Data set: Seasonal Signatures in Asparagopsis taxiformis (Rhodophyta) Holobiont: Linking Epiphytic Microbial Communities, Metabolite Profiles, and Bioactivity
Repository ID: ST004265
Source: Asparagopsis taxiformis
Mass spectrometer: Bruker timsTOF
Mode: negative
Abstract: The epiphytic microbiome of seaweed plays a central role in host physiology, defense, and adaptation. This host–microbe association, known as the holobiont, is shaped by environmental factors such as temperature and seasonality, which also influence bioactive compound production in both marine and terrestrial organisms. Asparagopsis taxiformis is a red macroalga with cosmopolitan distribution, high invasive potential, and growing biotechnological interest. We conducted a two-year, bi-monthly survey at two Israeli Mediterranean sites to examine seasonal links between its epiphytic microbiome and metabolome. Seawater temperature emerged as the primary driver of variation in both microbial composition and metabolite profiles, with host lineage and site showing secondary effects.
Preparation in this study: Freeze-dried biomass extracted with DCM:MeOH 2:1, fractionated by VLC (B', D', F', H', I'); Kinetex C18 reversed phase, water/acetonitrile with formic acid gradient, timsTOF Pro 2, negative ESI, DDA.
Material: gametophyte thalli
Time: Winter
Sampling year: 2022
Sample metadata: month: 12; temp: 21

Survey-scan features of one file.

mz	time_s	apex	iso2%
221.1546	682	1.2e3	-
762.4178	684	1.4e3	-
604.4955	687	1.9e3	-
214.8597	688	1.8e3	-
640.4715	688	1.5e3	-
197.9019	688	1.2e3	-
461.3630	689	1.8e3	-
144.9235	692	1.5e3	-
199.8976	693	2.1e3	-
237.9162	693	2.0e3	-
161.1007	693	1.4e3	-
376.8564	695	1.3e3	-
813.5728	696	1.7e3	-
358.8443	696	1.6e3	-
234.9209	696	1.5e3	-
217.8542	697	3.6e3	-
154.9475	697	3.0e3	-
240.9084	699	3.3e3	-
356.8487	699	3.1e3	-
174.9541	699	2.1e3	-
202.8910	699	1.9e3	-
378.8521	699	1.4e3	-
119.9244	700	4.1e3	-
320.8813	700	2.6e3	-
176.9496	700	2.5e3	-
279.8710	700	2.4e3	-
280.8675	700	2.3e3	-
338.7617	700	2.1e3	-
298.8794	700	2.0e3	-
300.8747	700	1.9e3	-
156.9435	700	1.9e3	-
511.1823	701	4.0e3	-
360.8394	701	3.5e3	-
436.8209	701	3.5e3	-
100.9679	701	3.1e3	-
420.9721	701	2.6e3	-
176.8845	701	2.6e3	-
438.8180	701	2.2e3	-
420.8074	701	1.9e3	-
316.7795	701	1.8e3	-
382.8427	701	1.5e3	-
500.7794	701	1.4e3	-
322.8772	701	1.2e3	-
199.8512	703	2.1e3	-
384.8376	703	1.6e3	-
294.8313	704	2.1e3	-
180.8423	705	2.8e3	-
178.8444	705	2.7e3	-
257.8465	705	1.7e3	-
138.8905	705	1.3e3	-
100.9261	706	1.6e3	-
354.8537	708	3.8e3	-
198.8660	710	1.3e3	-
196.8693	711	3.3e3	-
180.9266	711	2.3e3	-
236.8618	711	1.5e3	-
118.9517	714	2.4e3	-
134.9731	714	1.9e3	-
119.9472	714	1.7e3	-
300.8107	714	1.7e3	-
342.8265	714	1.5e3	-
448.7903	715	1.4e3	-
286.8911	716	4.2e3	-
429.2136	716	2.4e3	-
248.8954	716	2.0e3	-
302.8344	716	1.7e3	-
116.9726	717	2.0e3	-
288.8880	717	1.6e3	-
498.8200	718	1.3e3	-
392.8547	719	3.6e3	-
236.8694	720	1.4e3	-
238.8702	721	2.3e3	-
156.9212	723	3.7e3	-
240.8710	723	3.1e3	-
458.8274	723	2.3e3	-
132.9235	723	1.6e3	-
242.8739	723	1.4e3	-
237.8712	724	2.4e3	-
234.8723	724	2.0e3	-
403.8225	724	1.7e3	-
602.7610	724	1.4e3	-
159.8938	724	1.3e3	-
192.9116	725	3.5e3	-
293.1759	725	1.4e3	-
390.8320	726	4.2e3	-
160.8928	726	1.6e3	-
216.9343	726	1.5e3	-
238.8365	726	1.1e3	-
350.8397	727	4.2e3	-
368.8489	727	2.1e3	-
162.8935	727	2.1e3	-
428.8605	727	1.7e3	-
368.8841	727	1.5e3	-
362.8904	727	1.3e3	-
246.9428	729	2.4e3	-
428.8370	729	1.7e3	-
416.8421	731	3.6e3	-
496.7964	731	2.4e3	-
423.8181	731	1.9e3	-
718.7615	732	2.3e3	-
395.8513	732	1.9e3	-
540.8205	732	1.9e3	-
640.7825	732	1.7e3	-
140.9783	733	3.7e3	-
930.6892	733	1.4e3	-
632.7943	733	1.3e3	-
367.8831	734	4.3e3	-
162.9603	734	4.0e3	-
824.7249	734	3.2e3	-
375.8548	734	3.0e3	-
665.7790	734	1.4e3	-
416.8996	735	2.6e3	-
244.9063	735	2.3e3	-
384.8767	735	2.0e3	-
408.8552	735	1.9e3	-
562.7678	735	1.9e3	-
417.8615	735	1.7e3	-
546.8254	736	4.2e3	-
376.9069	736	3.1e3	-
482.8713	736	1.8e3	-
559.8154	736	1.4e3	-
434.8549	737	2.6e3	-
579.8119	737	1.7e3	-
628.7709	737	1.5e3	-
134.9733	737	1.5e3	-
350.8702	738	3.7e3	-
456.8351	738	2.7e3	-
401.8708	738	2.1e3	-
580.8125	738	1.8e3	-
166.9576	738	1.5e3	-
270.9429	739	2.0e3	-
474.8484	739	1.5e3	-
310.8781	740	2.9e3	-
310.9353	740	2.8e3	-
204.9710	740	1.8e3	-
522.8065	742	2.2e3	-
562.8002	742	1.9e3	-
364.8755	743	1.1e3	-
564.7925	744	1.4e3	-
556.7964	744	1.2e3	-
264.9087	747	2.3e3	-
436.8440	747	2.0e3	-
330.8803	747	1.3e3	-
224.9164	750	2.2e3	-
220.9145	750	1.5e3	-
273.8832	751	1.6e3	-
476.8369	751	1.5e3	-
370.8733	754	2.2e3	-
368.8852	755	1.3e3	-
118.9520	760	1.4e3	-
246.9434	767	1.2e3	-
154.9476	768	1.4e3	-
156.9206	786	1.3e3	-
255.2335	789	1.6e3	-
217.0035	792	3.5e3	-
201.0257	802	1.3e3	-
394.8516	809	3.6e3	-
246.9302	810	1.5e3	-
310.9356	810	1.4e3	-
288.8876	812	2.2e3	-
364.8747	814	1.4e3	-
376.9073	815	1.9e3	-
328.8803	816	4.2e3	-
434.8464	816	2.2e3	-
506.8327	817	2.4e3	-
166.9575	817	1.8e3	-
456.8352	817	1.6e3	-
612.7974	817	1.4e3	-
344.8787	817	1.3e3	-
546.8259	817	1.3e3	-
306.8979	818	1.5e3	-
440.8609	820	4.0e3	-
416.8423	820	2.3e3	-
144.9649	821	3.6e3	-
299.0448	821	3.5e3	-
244.9061	821	2.8e3	-
512.9811	822	2.1e3	-
339.0036	823	3.1e3	-
341.0456	823	2.3e3	-
472.9885	823	1.7e3	-
321.0805	823	1.6e3	-
246.9430	823	1.4e3	-
447.0085	823	1.2e3	-
407.0169	825	2.4e3	-
184.9683	825	1.4e3	-
156.9434	826	1.7e3	-
255.2335	826	1.3e3	-
350.8394	829	2.6e3	-
390.8322	829	2.1e3	-
204.9135	830	3.4e3	-
352.8632	830	2.5e3	-
500.8156	831	1.8e3	-
284.8678	832	3.2e3	-
286.8909	833	2.4e3	-
456.8039	835	1.6e3	-
292.1924	837	4.2e3	-
206.1549	838	2.7e3	-
291.1999	839	4.1e3	-
311.1690	840	2.1e3	-
392.8546	842	1.7e3	-
